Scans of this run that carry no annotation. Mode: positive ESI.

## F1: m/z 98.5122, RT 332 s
- TALL: 87.0038
- MEDIUM: 96.0088 76.0153

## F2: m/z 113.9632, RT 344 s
- TALL: 113.9636
- MEDIUM: 100.9455 80.9917 95.0519
- SHORT: 108.9565

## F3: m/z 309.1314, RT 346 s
- TALL: 309.1317
- MEDIUM: 80.9491 304.9235 277.2270 148.9456 246.9187 283.1094 293.2148 262.9878 237.1213 265.0758 124.0815 247.0455
- SHORT: 158.1530

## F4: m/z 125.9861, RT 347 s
- TALL: 84.9604
- MEDIUM: 82.0670 89.9404
- SHORT: 83.0854 84.0428 102.9179

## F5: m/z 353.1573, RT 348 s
- TALL: 353.1614
- MEDIUM: 181.0815 331.2166 339.1772
- SHORT: 197.0350 126.9169 134.9632 333.9812 184.8323 208.8709 245.0773 291.1649 295.9159 341.0414

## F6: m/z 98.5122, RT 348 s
- TALL: 87.0056 96.0099
- MEDIUM: 97.0105 77.9993 76.0182 91.0263
- SHORT: 76.9991

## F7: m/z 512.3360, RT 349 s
- TALL: 512.3394
- MEDIUM: 104.1084 184.0739 422.4297 395.9870 86.0923 229.0113 124.9973 244.7847 458.8385 159.0610 445.8769 253.0755 388.8894

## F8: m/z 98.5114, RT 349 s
- TALL: 87.0042 96.0094
- MEDIUM: 88.0021 97.0077 88.0244 95.0108 79.0156 94.0258
- SHORT: 76.9992 82.9966

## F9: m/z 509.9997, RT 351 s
- TALL: 285.1876
- MEDIUM: 331.1939 184.0732 197.0998 338.9199 215.1100 302.8883 243.1014 243.1353 141.0254 157.0867 406.9463 148.9473 360.9312

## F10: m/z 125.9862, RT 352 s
- TALL: 84.9601
- MEDIUM: 102.9679 111.0261 81.0189
- SHORT: 85.1016 117.9477 102.9481 116.9738

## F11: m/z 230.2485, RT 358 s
- TALL: 230.2501
- SHORT: 84.9591 163.0290 184.8743 145.0383 133.9772 181.0289 95.0890 205.9598 213.2469 113.0602 203.0667 148.0886 159.9678

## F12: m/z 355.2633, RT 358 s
- TALL: 355.2659
- MEDIUM: 93.0702 243.1761 337.2566 213.1639 159.1179 227.1437 156.8727 185.1319 133.1003
- SHORT: 247.1680 169.0974 261.1776 203.1854

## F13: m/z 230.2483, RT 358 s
- TALL: 230.2504
- MEDIUM: 212.2384 152.9397 116.9990 146.0582 78.0902 160.0905
- SHORT: 123.0417 97.0643 143.0020 153.0892 149.0195 169.0826 128.8921

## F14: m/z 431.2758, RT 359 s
- TALL: 429.2269 273.0059 368.8159 208.8509 217.1112 297.8795 389.0922 364.8658 330.8582 234.9970 388.8330 181.9197 263.0681
- MEDIUM: 283.8947

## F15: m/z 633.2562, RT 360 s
- TALL: 633.2562
- MEDIUM: 299.1431 300.1398 271.1086 136.0764 239.1187
- SHORT: 328.1555 542.4667 255.1171 283.1590 485.9331 255.0920 333.1446 211.0851

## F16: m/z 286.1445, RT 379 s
- TALL: 286.1468
- MEDIUM: 201.0557 135.0413 173.0597 143.0496 171.0461 202.0538
- SHORT: 205.1273 85.0844 113.0568 79.0527 163.0787 84.0770 225.1544

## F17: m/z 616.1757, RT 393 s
- TALL: 498.1485 616.1771 557.1603 558.1613 497.1456
- MEDIUM: 499.1513 245.9396 246.9189 206.8968 318.9939 602.1488 446.8828 246.9606 386.8264

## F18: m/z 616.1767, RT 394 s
- TALL: 616.1826 557.1691
- MEDIUM: 498.1536 500.1713 614.1594 390.9023 86.0980 558.1644 497.1383 558.5917 413.0017 333.9859 80.9472 252.9308

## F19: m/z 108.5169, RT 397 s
- TALL: 87.0041 96.0085
- MEDIUM: 99.0133 106.0141 89.0085 76.0171 86.0050 95.0085
- SHORT: 76.0027 98.0169

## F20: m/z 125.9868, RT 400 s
- TALL: 84.9605
- MEDIUM: 102.9689 113.0216 120.9780 115.9608 77.0377
- SHORT: 110.9758

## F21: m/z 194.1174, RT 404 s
- TALL: 194.1190 135.0450
- MEDIUM: 83.0221 168.0818 138.0684 147.0854 191.0142 153.0219 170.9512 100.0181 151.9375 185.1017 132.0010
- SHORT: 149.0555

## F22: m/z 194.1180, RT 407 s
- TALL: 194.1211
- MEDIUM: 167.0789 151.0503 166.9801 133.9280 191.1314 126.9268 172.9500 188.9906
- SHORT: 152.9254 168.0629 87.9296 93.0383 127.9409

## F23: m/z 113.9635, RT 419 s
- TALL: 113.9620
- MEDIUM: 100.0061 108.0086 89.9967
- SHORT: 90.9451 111.9913 89.0030 99.0049 97.0272

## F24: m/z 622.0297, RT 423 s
- TALL: 622.0291
- MEDIUM: 540.0081
- SHORT: 245.9383 228.9076 393.9699 415.9765 311.9494 373.9547 558.0103 352.9501 227.9304 530.9140 391.9782 290.9224

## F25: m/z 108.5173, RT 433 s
- TALL: 96.0069 77.9978 87.0028
- MEDIUM: 85.0085 80.0492 105.0143 87.0753 107.0165

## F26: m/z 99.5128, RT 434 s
- TALL: 97.0097 88.0042
- MEDIUM: 98.0090 79.9973 96.0089 88.0228 94.0270 77.9985

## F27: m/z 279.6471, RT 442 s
- TALL: 240.0964 184.0731 124.9985
- MEDIUM: 112.9883 235.9432 118.9184 270.1492 271.1412 179.1106 235.0127 136.9332 95.0805 168.8623 171.0315

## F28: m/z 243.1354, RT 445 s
- TALL: 243.1369
- MEDIUM: 159.9682 142.9461 179.9846 185.8482 156.9836 183.1786
- SHORT: 155.1203 116.9748 170.9137 175.0267 131.9657 141.0880 157.0160

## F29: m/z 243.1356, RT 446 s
- TALL: 243.1345
- MEDIUM: 141.9557 100.9922 159.9706
- SHORT: 79.0525 163.1142 140.9979 188.9828 213.0159 125.0331 115.9634 239.0662 122.1011 157.0157

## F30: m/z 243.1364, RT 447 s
- TALL: 243.1335
- MEDIUM: 159.9731 177.9838
- SHORT: 125.9689 113.9864 147.0137 159.0809 191.1806 133.1027 227.9481 238.8584 116.9710 160.9764 162.9769

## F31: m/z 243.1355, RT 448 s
- TALL: 243.1347
- MEDIUM: 141.9586 163.0111 194.0093 185.9849 167.1049 221.1118 213.8488 193.0412
- SHORT: 157.8930 179.0036 156.8899 113.9184 128.9503

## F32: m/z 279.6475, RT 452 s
- TALL: 184.0732 104.1084
- MEDIUM: 158.0422 240.0970 136.9305 124.9999 81.0716 112.9909 162.9480 149.0176 118.9190 241.1045 166.0609 95.0883

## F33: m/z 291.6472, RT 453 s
- TALL: 184.0769 136.9329 210.9715 124.9975 283.1536 166.0616 192.9583 180.9591
- MEDIUM: 240.0309 119.0868 214.9607 177.9863 158.0396 159.8874

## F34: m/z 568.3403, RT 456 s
- TALL: 568.3331
- MEDIUM: 184.0755 104.1056 536.9977 527.9947 566.3296 124.9985 508.2374 541.7188
- SHORT: 289.0319 566.2933 83.0239 233.8065 256.9329

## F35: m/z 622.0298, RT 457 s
- TALL: 622.0303
- MEDIUM: 540.0122
- SHORT: 245.9413 247.9335 212.9144 475.9944 331.9552 267.9475 254.9197 455.9796 208.9249 243.9380 494.0002 289.9481

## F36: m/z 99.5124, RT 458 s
- TALL: 97.0083
- MEDIUM: 87.0056 88.0035 96.0097 84.9907
- SHORT: 98.0087 94.0293 95.9945 92.9517

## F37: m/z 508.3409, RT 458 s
- TALL: 184.0731 508.3460 104.1080
- MEDIUM: 364.2927 185.0759 146.9827 313.2837 421.0336 406.7406 269.9858 235.0465 164.9956 360.1772 93.0459

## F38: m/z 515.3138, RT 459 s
- TALL: 184.0724 313.2711 104.1087 459.2482 146.9821
- MEDIUM: 86.0984 515.3089 323.9725 163.0732 460.2588 215.0654 497.1917 240.1066 416.8368

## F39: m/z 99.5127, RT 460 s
- TALL: 97.0089 88.0039 87.0051
- MEDIUM: 78.9989 88.0246 77.9997 79.0199 97.9999 76.9349

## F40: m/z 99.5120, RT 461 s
- TALL: 97.0106 88.0050
- MEDIUM: 87.0036 96.0116 89.0018 78.9988 98.0065
- SHORT: 85.0221 94.0279 82.9969 81.9352 81.9600

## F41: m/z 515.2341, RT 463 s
- TALL: 380.2035 338.1554 515.2278 238.1047 406.1799
- MEDIUM: 264.0825 184.0739 381.2059 306.1230 90.9751 250.1065 264.1219 318.9367 345.2423

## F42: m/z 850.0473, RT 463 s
- TALL: 808.0031
- MEDIUM: 808.9910 337.9541 850.0461
- SHORT: 809.0419 675.9721 809.9993 452.9412 166.9556 297.9305 466.3073 153.0030 245.9379 221.9527

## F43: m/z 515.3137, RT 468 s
- TALL: 515.3145 104.1071 459.2475
- MEDIUM: 313.2746 146.9816 162.9471 86.0978 184.0729
- SHORT: 460.2485 105.1114 478.3277 485.7779 180.9571 314.2787

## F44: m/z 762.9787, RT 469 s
- TALL: 104.1048 184.0744 762.9832
- MEDIUM: 186.0766 534.2828 518.3223 519.3416 759.5026 337.7344 569.7258 124.9995 700.2168 522.3499 415.2463

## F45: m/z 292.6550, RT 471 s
- TALL: 112.9906 104.1059 162.9463 284.1447 93.0682 127.0786 240.0180 203.8370 86.0977 121.0991 184.0722 261.1572 116.9540 148.0846

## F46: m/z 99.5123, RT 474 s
- TALL: 97.0098 88.0031 78.9981
- MEDIUM: 87.0049 89.0012 84.0006 98.0033 97.0799 76.0184
- SHORT: 79.9952 96.0095

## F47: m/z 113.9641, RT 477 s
- TALL: 113.9641
- MEDIUM: 100.0049 99.0057 109.0106 95.0020 81.9977
- SHORT: 98.0071

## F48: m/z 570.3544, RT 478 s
- TALL: 570.3617 184.0725
- MEDIUM: 536.2282 125.0005 230.0887 454.1906 194.9381 536.9909 153.0229 527.9880 173.0401 163.1095 406.1917 314.7985

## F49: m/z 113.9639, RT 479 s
- TALL: 99.0074 113.9633
- MEDIUM: 102.0117 111.0164 80.9959 91.0009 109.0051 86.9718 108.0079 90.0008 99.9959 98.0929 100.9969 108.9559

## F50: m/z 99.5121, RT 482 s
- TALL: 88.0035
- MEDIUM: 97.0104 98.0058 78.0013 96.0054 87.0036 79.0185
- SHORT: 76.0184 94.9453

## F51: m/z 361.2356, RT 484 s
- TALL: 361.2354
- MEDIUM: 197.0165 279.3507 337.8278 169.1612 283.0745 97.0617 117.9708 233.0096 124.9927 198.9041
- SHORT: 76.9324 350.6637 190.9656

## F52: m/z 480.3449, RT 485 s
- TALL: 480.3492 184.0731
- MEDIUM: 125.0008 104.1051 137.0686 374.0433 86.0959 447.0252 454.1967 204.0303 233.1942 178.9116 458.7855 304.0717

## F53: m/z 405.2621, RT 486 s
- TALL: 405.2670
- MEDIUM: 118.9580 197.2366 403.2291
- SHORT: 244.0366 264.9930 335.1695 342.9932 403.2868 259.0299 261.0677 374.8813 198.8974 140.9116

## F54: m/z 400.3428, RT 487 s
- TALL: 400.3453 85.0267
- MEDIUM: 124.9995 341.1657
- SHORT: 324.9016 250.8848 284.8692 230.8838 294.1788 337.2149 379.7435 230.0320 123.0481 181.0238

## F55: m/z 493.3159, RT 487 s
- TALL: 493.3123
- MEDIUM: 184.0712 310.8700
- SHORT: 370.6723 232.1310 282.2573 467.7554 186.9486 104.1064 171.0539 213.0558 300.1505 317.2258 165.8550

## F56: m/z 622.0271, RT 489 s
- TALL: 622.0305
- MEDIUM: 540.0124
- SHORT: 477.9814 558.0117 246.9166 269.9348 309.9525 289.9418 271.9284 277.1550 473.6806 540.9933 530.2830 393.9599

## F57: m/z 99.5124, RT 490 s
- TALL: 97.0093
- MEDIUM: 88.0053 87.0043 89.0029 98.0070
- SHORT: 93.0125 78.9981 84.9434 96.0081 97.9528

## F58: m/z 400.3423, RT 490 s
- TALL: 400.3453
- MEDIUM: 85.0289 341.2739 299.1673
- SHORT: 317.0328 337.2054 291.2709 101.0982 154.0931 271.1569 347.9980 398.3284 162.9243 385.8371

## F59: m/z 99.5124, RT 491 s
- TALL: 97.0092 88.0053
- MEDIUM: 87.0036 79.9970 88.9927 76.0167 82.9968
- SHORT: 98.0110 96.0106

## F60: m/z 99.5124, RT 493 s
- TALL: 88.0043 97.0092
- MEDIUM: 98.0075 78.9994 89.0026 87.0023
- SHORT: 77.9982

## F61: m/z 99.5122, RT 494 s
- TALL: 97.0094
- MEDIUM: 88.0049 89.0026 87.0019 98.0061 84.9955
- SHORT: 79.0007 96.0111 83.9963 92.9512 81.9378

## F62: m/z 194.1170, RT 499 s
- TALL: 194.1196
- MEDIUM: 135.0400 190.9960 178.9756 170.9871 88.0597 134.9603 152.9324 154.8951 156.8866 110.9252 170.9473 84.0877 176.9741

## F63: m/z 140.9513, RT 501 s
- TALL: 140.9498
- MEDIUM: 98.0121 115.9667 116.9659 121.9597 118.9633 123.1195 85.0291 126.9657
- SHORT: 125.0452 132.9457 131.9847

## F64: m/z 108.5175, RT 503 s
- TALL: 96.0082 106.0134
- MEDIUM: 87.0043 88.0071 86.9135 99.9498 86.0049
- SHORT: 105.0374 97.0035

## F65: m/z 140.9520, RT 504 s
- TALL: 140.9524
- MEDIUM: 123.0781 126.0426
- SHORT: 79.0182 97.9918 85.0282 80.9306 87.0694 116.9432 124.0828 99.0803 133.9741 131.9744

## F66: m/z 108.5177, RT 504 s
- TALL: 87.0048 96.0090 97.0098
- MEDIUM: 105.0163 106.0150 77.0004 98.0145 86.0045 95.0089 83.9959 77.9981 85.0118 88.0035 105.0397

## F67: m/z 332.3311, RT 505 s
- TALL: 332.3342
- MEDIUM: 240.2644 91.0528
- SHORT: 230.8186 118.0724 135.9261 276.8727 138.0391 258.8793 283.0322 133.9714 238.9234 241.2727 181.0999

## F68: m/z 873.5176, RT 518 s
- TALL: 873.5203
- SHORT: 141.0671 420.3249 667.3488 109.0293 634.5347 782.8906 89.0619 104.1045 348.1720 734.1316 331.1389 500.1920 543.7632

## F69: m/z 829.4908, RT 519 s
- TALL: 829.4917
- MEDIUM: 184.0728 104.1081
- SHORT: 359.1586 463.2190 178.0457 342.4240 357.9719 192.1135 374.1435 524.3863 214.0799 253.1742 525.2781

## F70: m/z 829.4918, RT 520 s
- TALL: 829.4955
- MEDIUM: 184.0720
- SHORT: 199.0576 825.5450 283.9904 347.0699 233.0055 102.0904 146.9811 276.0223 403.1879 494.7518 529.0974 510.3937

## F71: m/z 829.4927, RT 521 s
- TALL: 829.4910
- MEDIUM: 184.0731 120.0789 786.4086
- SHORT: 799.8510 696.9543 392.7657 465.6774 240.1057 323.2097 389.3078 86.0967 538.1144 680.2880

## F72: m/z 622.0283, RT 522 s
- TALL: 622.0323
- MEDIUM: 540.0020 393.9763 415.9734
- SHORT: 212.9138 225.9314 186.9606 290.9313 184.0704 617.1038 267.9365 575.0036 244.9258 269.9374

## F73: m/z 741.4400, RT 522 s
- TALL: 741.4361
- SHORT: 315.1385 738.0786 273.1197 280.1451 535.0945 86.0959 644.3253 566.1767 247.9251 695.4135 184.0746 642.0455 519.7736

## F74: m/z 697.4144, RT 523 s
- TALL: 697.4146
- MEDIUM: 184.0734
- SHORT: 278.2185 381.7937 401.8375 442.9871 196.9389 585.2828 271.1230 304.7728 447.2260 417.2669 268.9997 693.4736

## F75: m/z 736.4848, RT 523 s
- TALL: 736.4860
- MEDIUM: 233.1527 315.1723 184.0757 138.0901 636.7506 368.9682 233.1964 611.0732 183.0532 121.0639 155.0311 271.1240 674.5808

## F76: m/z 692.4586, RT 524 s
- TALL: 692.4626
- MEDIUM: 233.1847 177.1238 271.1494 205.1086 519.7620 403.1983 121.0647 541.9147 150.0683 242.1467 544.8627 610.0373 178.9861

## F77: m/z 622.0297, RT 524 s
- TALL: 622.0312
- MEDIUM: 540.0097
- SHORT: 331.9541 226.9136 477.9882 558.0204 351.9619 267.9424 516.8201 170.9658 290.0100 329.9523 170.0898 288.9261

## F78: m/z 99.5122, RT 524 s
- TALL: 97.0113 88.0052
- MEDIUM: 87.0045 78.9997 98.0059 89.0026 78.9657
- SHORT: 93.0042 87.0480 96.0096

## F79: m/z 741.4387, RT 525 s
- TALL: 741.4372
- MEDIUM: 184.0740
- SHORT: 199.1079 155.0334 378.9315 737.6580 654.3688 460.8779 678.7996 382.9525 177.0562 362.7823 309.0617 240.1052

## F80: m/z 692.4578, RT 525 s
- TALL: 692.4566 277.2174
- MEDIUM: 161.0807 651.3973 80.9486 271.1144 184.0723 140.0833 386.9953 312.8416 564.2775 233.1937 177.1144 329.1134

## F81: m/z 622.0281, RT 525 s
- TALL: 622.0314
- MEDIUM: 540.0068
- SHORT: 247.9361 287.9411 184.0741 331.9537 455.9907 245.9406 125.9910 519.2690 309.9472 308.9339 246.9185 243.9425

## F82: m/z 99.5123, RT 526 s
- TALL: 97.0099 88.0045
- MEDIUM: 98.0066 96.0071 79.9998
- SHORT: 89.0012 78.9975 87.0051

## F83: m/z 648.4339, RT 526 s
- TALL: 648.4305
- MEDIUM: 233.1946
- SHORT: 277.2088 158.0573 165.0918 234.1880 453.1928 469.6937 90.0624 311.1761 104.1058 207.1313 278.1468 550.7397

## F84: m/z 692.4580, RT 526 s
- TALL: 692.4576
- MEDIUM: 271.8765 233.1908 211.1342 303.8499 148.0828 278.2329 234.8784 565.1855 605.6902 278.2192 205.1091 652.9472 150.0999

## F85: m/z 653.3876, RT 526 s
- TALL: 653.3896
- SHORT: 650.4313 216.0592 139.0666 610.6054 625.1547 595.5603 287.1396 87.0448 175.0294 630.3100 202.0837 649.4351 598.7180

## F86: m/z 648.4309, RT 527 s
- TALL: 648.4241 233.1927
- MEDIUM: 133.0871 184.0816 279.7997 379.1425 331.1525 107.9760 197.1525 646.4164 199.0943 220.8618 508.8019 177.1320

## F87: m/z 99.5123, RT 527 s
- TALL: 97.0095 88.0048
- MEDIUM: 87.0045 98.0081
- SHORT: 93.0018 77.9979 89.0035 90.9446 96.0120

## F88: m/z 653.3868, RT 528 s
- TALL: 653.3873
- SHORT: 650.4459 615.1366 184.0712 146.0014 227.0926 425.7267 435.0352 258.1454 165.0851 271.1487 583.8929 154.0930 367.7585

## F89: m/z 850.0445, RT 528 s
- TALL: 808.0061
- MEDIUM: 184.0721 807.9357 809.0089
- SHORT: 212.9171 343.0951 266.9288 210.9187 186.0874 384.7780 415.6946 245.9341 441.7679 360.6689

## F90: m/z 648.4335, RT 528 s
- TALL: 648.4352
- MEDIUM: 209.1127 645.7380 504.7982 333.1967 488.6808 448.7269 402.7399 212.8409 359.1674 118.0762 156.8934 560.4543 161.0815

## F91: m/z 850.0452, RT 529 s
- TALL: 807.9975
- MEDIUM: 808.9956 850.0431 809.9983 227.9285
- SHORT: 144.0165 299.9274 675.9648 789.0657 245.9356 184.0747 261.9630 164.9628 225.9324

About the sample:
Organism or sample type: Homo sapiens
Instrument: maXis 4G
Preparation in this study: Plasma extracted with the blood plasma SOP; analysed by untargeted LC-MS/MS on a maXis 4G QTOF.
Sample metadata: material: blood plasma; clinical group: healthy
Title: Nobel twin study blood plasma
Tags: blood, serum, twins, NAFLD, Cirrhosis
